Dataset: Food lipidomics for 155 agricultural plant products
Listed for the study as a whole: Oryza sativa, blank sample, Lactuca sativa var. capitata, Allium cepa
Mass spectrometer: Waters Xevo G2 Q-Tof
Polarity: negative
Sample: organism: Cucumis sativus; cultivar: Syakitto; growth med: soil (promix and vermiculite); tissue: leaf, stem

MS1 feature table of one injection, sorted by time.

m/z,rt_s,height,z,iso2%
1446.948,395,3.2e2,-,-
732.439,395,3.1e2,-,-
142.880,395,2.5e2,-,-
1465.931,395,3.0e2,-,-
870.618,395,2.6e2,-,-
672.467,396,4.7e2,-,-
1419.922,396,3.8e2,-,-
1417.924,396,6.8e2,-,-
747.498,396,5.7e2,-,-
770.699,396,4.1e2,-,-
123.057,396,2.9e2,-,-
760.651,396,2.7e2,-,-
650.488,396,7.3e2,-,-
127.049,396,2.5e2,-,-
749.494,396,2.2e2,-,-
747.482,397,5.2e2,-,-
134.895,397,3.3e2,-,-
466.474,397,3.3e2,-,-
121.041,397,2.2e2,-,-
124.050,397,2.2e2,-,-
1439.900,397,2.4e2,-,-
842.670,397,2.2e2,-,-
1440.927,397,2.1e2,-,-
1442.904,397,5.4e2,-,-
219.844,397,2.4e2,-,-
757.673,397,7.2e2,-,-
159.976,397,2.7e2,-,-
692.447,397,2.6e2,-,-
134.036,397,2.2e2,-,-
730.660,398,5.6e2,-,-
757.660,398,5.5e2,-,-
868.599,398,4.5e2,-,-
800.548,398,2.9e2,-,-
106.040,398,2.3e2,-,-
216.937,398,1.9e2,-,-
760.667,398,5.5e2,-,-
694.447,398,3.6e2,-,-
173.050,398,2.8e2,-,-
987.768,398,2.2e2,-,-
322.718,398,2.2e2,-,-
889.699,398,2.1e2,-,-
764.603,398,4.8e2,-,-
537.530,398,4.1e2,-,-
101.934,398,3.4e2,-,-
742.676,398,2.2e2,-,-
787.681,399,4.1e2,-,-
299.204,399,4.1e2,-,-
748.489,399,4.0e2,-,-
884.669,399,3.2e2,-,-
758.674,399,3.1e2,1,-
842.692,399,2.6e2,-,-
219.847,399,2.5e2,-,-
692.439,399,5.8e2,-,-
869.609,399,4.3e2,-,-
877.679,399,2.7e2,-,-
465.476,399,6.3e2,-,-
730.645,399,4.6e2,-,-
938.559,399,2.7e2,-,-
764.621,399,4.3e2,-,-
939.540,399,2.9e2,-,-
741.677,400,4.2e2,-,-
1440.908,400,3.6e2,-,-
770.690,400,3.6e2,-,-
753.684,400,3.6e2,-,-
124.054,400,3.2e2,-,-
731.660,400,2.3e2,-,-
1466.905,400,2.0e2,-,-
788.690,400,2.7e2,-,-
694.431,400,3.6e2,-,-
729.436,400,3.1e2,-,-
299.199,400,2.9e2,-,-
754.423,400,2.4e2,-,-
125.035,400,2.2e2,-,-
799.672,400,7.4e2,-,-
889.706,400,4.8e2,-,-
951.527,400,3.6e2,-,-
696.460,400,2.3e2,-,-
159.976,401,3.2e2,-,-
121.039,401,2.7e2,-,-
732.439,401,2.8e2,-,-
134.036,401,2.3e2,-,-
896.666,401,5.5e2,-,-
137.035,401,3.0e2,-,-
734.462,401,2.2e2,-,-
791.422,401,2.0e2,-,-
769.368,401,2.0e2,-,-
773.672,401,3.6e2,-,-
110.040,401,2.8e2,-,-
255.821,402,2.0e2,-,-
1418.911,402,7.3e2,-,-
752.676,402,6.7e2,1,-
868.615,402,4.8e2,-,-
142.883,402,3.2e2,-,-
1446.949,402,3.1e2,-,-
1417.936,402,3.8e2,-,-
756.450,402,3.2e2,-,-
877.676,402,3.5e2,-,-
199.805,402,2.6e2,-,-
773.660,403,4.4e2,-,-
897.656,403,3.6e2,-,-
